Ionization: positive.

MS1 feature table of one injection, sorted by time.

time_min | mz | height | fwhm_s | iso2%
17.66 | 741.815 | 6.1e1 | 11 | -
17.66 | 945.754 | 5.2e1 | 5 | -
17.66 | 574.479 | 4.3e1 | 4 | -
17.66 | 551.483 | 3.2e1 | 5 | -
17.66 | 586.479 | 3.1e1 | 4 | -
17.66 | 742.636 | 2.3e1 | 6 | -
17.66 | 535.452 | 2.1e1 | 2 | -
17.66 | 803.715 | 2.0e1 | 8 | -
17.67 | 605.850 | 5.2e1 | 5 | -
17.67 | 670.567 | 4.4e1 | 6 | -
17.67 | 744.646 | 4.3e1 | 9 | -
17.67 | 587.479 | 3.8e1 | 5 | -
17.67 | 1221.637 | 3.4e1 | 9 | -
17.67 | 673.579 | 3.3e1 | 3 | -
17.67 | 496.456 | 2.7e1 | 8 | -
17.67 | 639.501 | 2.7e1 | 4 | -
17.67 | 102.094 | 2.4e1 | 7 | -
17.67 | 569.540 | 2.3e1 | 4 | -
17.67 | 1181.625 | 2.2e1 | 8 | -
17.67 | 656.548 | 4.7e1 | 3 | -
17.67 | 546.467 | 3.2e1 | 4 | -
17.67 | 1278.577 | 2.6e1 | 5 | -
17.67 | 521.445 | 2.3e1 | 7 | -
17.68 | 1110.692 | 7.0e1 | 9 | -
17.68 | 809.794 | 5.6e1 | 9 | -
17.68 | 603.518 | 5.4e1 | 4 | -
17.68 | 938.685 | 5.2e1 | 9 | -
17.68 | 1081.705 | 3.9e1 | 7 | -
17.68 | 1045.650 | 2.8e1 | 5 | -
17.68 | 697.593 | 2.3e1 | 6 | -
17.69 | 877.770 | 4.9e1 | 5 | -
17.69 | 1246.635 | 4.5e1 | 5 | -
17.69 | 902.654 | 3.3e1 | 4 | -
17.69 | 294.929 | 2.6e1 | 5 | -
17.70 | 1110.679 | 6.1e1 | 4 | -
17.70 | 586.472 | 3.9e1 | 5 | -
17.70 | 909.725 | 2.6e1 | 9 | -
17.70 | 703.800 | 2.4e1 | 9 | -
17.70 | 722.368 | 2.1e1 | 9 | -
17.70 | 197.969 | 1.5e1 | 5 | -
17.70 | 1052.740 | 1.3e1 | 5 | -
17.71 | 601.501 | 3.7e1 | 4 | -
17.71 | 1097.668 | 1.5e1 | 2 | -
17.71 | 462.819 | 1.4e1 | 6 | -
17.72 | 595.546 | 5.9e1 | 8 | -
17.72 | 605.860 | 5.8e1 | 3 | -
17.72 | 633.542 | 4.8e1 | 6 | -
17.72 | 746.647 | 4.1e1 | 8 | -
17.72 | 561.464 | 3.3e1 | 5 | -
17.72 | 242.920 | 3.3e1 | 7 | -
17.72 | 1210.598 | 3.2e1 | 4 | -
17.72 | 1382.609 | 3.1e1 | 8 | -
17.72 | 901.660 | 2.9e1 | 7 | -
17.72 | 939.679 | 2.0e1 | 5 | -
17.72 | 603.507 | 6.2e1 | 6 | -
17.72 | 616.519 | 4.9e1 | 5 | -
17.72 | 700.612 | 4.2e1 | 7 | -
17.72 | 1074.657 | 3.9e1 | 3 | -
17.72 | 534.455 | 3.8e1 | 6 | -
17.72 | 560.476 | 3.8e1 | 9 | -
17.72 | 959.476 | 3.6e1 | 3 | -
17.72 | 696.582 | 3.5e1 | 6 | -
17.72 | 378.880 | 1.6e1 | 4 | -
17.73 | 273.154 | 5.3e1 | 7 | -
17.73 | 627.519 | 4.2e1 | 5 | -
17.73 | 659.572 | 3.7e1 | 5 | -
17.73 | 551.495 | 3.4e1 | 12 | -
17.73 | 612.486 | 2.9e1 | 3 | -
17.73 | 1450.566 | 2.4e1 | 8 | -
17.73 | 818.689 | 2.3e1 | 4 | -
17.73 | 1217.669 | 2.3e1 | 7 | -
17.74 | 564.509 | 7.1e1 | 8 | -
17.74 | 644.551 | 6.6e1 | 5 | -
17.74 | 680.612 | 5.9e1 | 6 | -
17.74 | 809.785 | 5.8e1 | 5 | -
17.74 | 577.505 | 5.8e1 | 11 | -
17.74 | 562.483 | 5.3e1 | 11 | -
17.74 | 938.697 | 5.0e1 | 5 | -
17.74 | 401.915 | 4.8e1 | 5 | -
17.74 | 589.505 | 4.8e1 | 7 | -
17.74 | 635.588 | 4.2e1 | 4 | -
17.74 | 1013.726 | 4.1e1 | 3 | -
17.74 | 712.610 | 2.8e1 | 4 | -
17.74 | 507.422 | 1.3e1 | 5 | -
17.75 | 588.498 | 5.3e1 | 4 | -
17.75 | 645.562 | 5.2e1 | 4 | -
17.75 | 1006.663 | 4.4e1 | 10 | -
17.75 | 563.484 | 4.2e1 | 4 | -
17.75 | 643.529 | 4.1e1 | 5 | -
17.75 | 537.869 | 3.7e1 | 3 | -
17.75 | 771.577 | 3.6e1 | 7 | -
17.75 | 583.557 | 2.8e1 | 3 | -
17.75 | 903.645 | 1.9e1 | 4 | -
17.76 | 593.530 | 6.0e1 | 4 | -
17.76 | 591.515 | 5.4e1 | 12 | -
17.76 | 565.507 | 4.9e1 | 9 | -
17.76 | 716.622 | 4.6e1 | 4 | -
17.76 | 599.489 | 3.6e1 | 5 | -
17.76 | 535.452 | 3.1e1 | 5 | -
17.76 | 902.654 | 2.5e1 | 3 | -
17.76 | 484.447 | 2.0e1 | 11 | -
17.77 | 647.572 | 5.3e1 | 4 | -
17.77 | 567.523 | 4.7e1 | 3 | -
17.77 | 129.989 | 4.0e1 | 6 | -
17.77 | 546.459 | 3.6e1 | 5 | -
17.77 | 559.448 | 3.1e1 | 10 | -
17.77 | 530.804 | 2.9e1 | 3 | -
17.77 | 570.542 | 2.8e1 | 5 | -
17.77 | 545.437 | 2.4e1 | 9 | -
17.77 | 917.633 | 1.9e1 | 3 | -
17.78 | 568.524 | 7.5e1 | 4 | -
17.78 | 624.593 | 6.6e1 | 7 | -
17.78 | 619.534 | 6.3e1 | 8 | -
17.78 | 631.543 | 5.6e1 | 8 | -
17.78 | 643.537 | 4.8e1 | 3 | -
17.78 | 684.588 | 4.6e1 | 8 | -
17.78 | 656.559 | 4.4e1 | 6 | -
17.78 | 525.477 | 2.5e1 | 5 | -
17.78 | 632.560 | 7.8e1 | 8 | -
17.78 | 469.897 | 7.2e1 | 9 | -
17.78 | 554.524 | 5.8e1 | 6 | -
17.78 | 536.472 | 4.9e1 | 6 | -
17.78 | 526.491 | 3.9e1 | 7 | -
17.78 | 569.540 | 3.8e1 | 3 | -
17.78 | 708.673 | 3.2e1 | 5 | -
17.79 | 540.505 | 5.4e1 | 2 | -
17.79 | 581.527 | 5.1e1 | 3 | -
17.79 | 698.605 | 4.5e1 | 4 | -
17.79 | 547.454 | 3.2e1 | 3 | -
17.79 | 215.117 | 2.9e1 | 5 | -
17.82 | 190.976 | 7.8e1 | 2 | -
17.82 | 313.889 | 5.2e1 | 2 | -
17.82 | 101.512 | 2.5e1 | 2 | -
17.83 | 102.514 | 4.8e1 | 3 | -
17.83 | 114.019 | 3.1e1 | 2 | -
17.83 | 387.786 | 2.9e1 | 4 | -
17.83 | 256.902 | 6.5e1 | 3 | -
17.84 | 274.852 | 7.9e1 | 5 | -
17.84 | 165.983 | 7.5e1 | 5 | -
17.84 | 158.002 | 5.8e1 | 9 | -
17.84 | 130.012 | 3.3e1 | 9 | -
17.84 | 374.772 | 2.4e1 | 4 | -
17.85 | 358.792 | 5.1e1 | 7 | -
17.85 | 163.989 | 2.3e1 | 5 | -
17.87 | 370.808 | 4.2e1 | 5 | -
17.87 | 125.966 | 3.3e1 | 4 | -
17.87 | 339.801 | 3.1e1 | 4 | -
17.87 | 139.925 | 1.4e1 | 4 | -
17.88 | 341.793 | 7.8e1 | 5 | -
17.88 | 239.884 | 7.0e1 | 5 | -
17.88 | 354.820 | 5.7e1 | 3 | -
17.88 | 314.798 | 3.9e1 | 3 | -
17.88 | 217.853 | 3.0e1 | 4 | -
17.89 | 425.738 | 4.3e1 | 5 | -
17.89 | 133.933 | 3.1e1 | 5 | -
17.89 | 355.816 | 2.5e1 | 4 | -
17.89 | 212.877 | 2.5e1 | 4 | -
17.89 | 293.841 | 1.7e1 | 4 | -
17.89 | 527.633 | 1.5e1 | 4 | -
17.89 | 131.934 | 7.1e1 | 3 | -
17.89 | 172.955 | 6.6e1 | 3 | -
17.90 | 516.648 | 1.4e1 | 3 | -
17.91 | 117.940 | 2.8e1 | 12 | -
17.92 | 131.975 | 2.0e1 | 5 | -
17.93 | 169.977 | 6.3e1 | 13 | -
17.93 | 109.025 | 1.8e1 | 10 | -
17.94 | 139.977 | 7.0e1 | 4 | -
17.94 | 112.963 | 5.7e1 | 21 | -
17.94 | 453.753 | 4.1e1 | 5 | -
17.94 | 126.970 | 3.8e1 | 4 | -
17.94 | 183.977 | 3.4e1 | 3 | -
17.94 | 137.984 | 3.3e1 | 6 | -
17.94 | 102.021 | 3.1e1 | 6 | -
17.94 | 143.045 | 1.5e1 | 7 | -
17.94 | 147.970 | 5.8e1 | 13 | -
17.94 | 184.979 | 4.3e1 | 3 | -
17.94 | 145.932 | 3.9e1 | 6 | -
17.94 | 494.792 | 2.8e1 | 4 | -
17.94 | 199.983 | 2.5e1 | 4 | -
17.94 | 153.004 | 2.0e1 | 7 | -
17.94 | 151.949 | 1.3e1 | 9 | -
17.95 | 291.853 | 1.4e1 | 6 | -
17.96 | 144.983 | 3.9e1 | 8 | -
17.97 | 156.967 | 4.1e1 | 10 | -
17.98 | 146.978 | 2.1e1 | 3 | -
17.98 | 140.994 | 1.5e1 | 4 | -
17.98 | 127.963 | 1.5e1 | 6 | -
17.99 | 110.524 | 3.2e1 | 11 | -
17.99 | 165.450 | 2.4e1 | 4 | -
17.99 | 125.475 | 1.4e1 | 9 | -
17.99 | 262.842 | 1.6e1 | 4 | -
18.00 | 455.739 | 2.7e1 | 10 | -
18.00 | 236.937 | 2.5e1 | 3 | -
18.00 | 133.975 | 2.2e1 | 9 | -
18.00 | 223.906 | 1.8e1 | 4 | -
18.00 | 291.843 | 1.6e1 | 4 | -
18.02 | 414.725 | 4.8e1 | 3 | -
18.02 | 304.878 | 2.5e1 | 3 | -
18.02 | 158.004 | 2.1e1 | 5 | -
18.02 | 256.880 | 2.1e1 | 10 | -
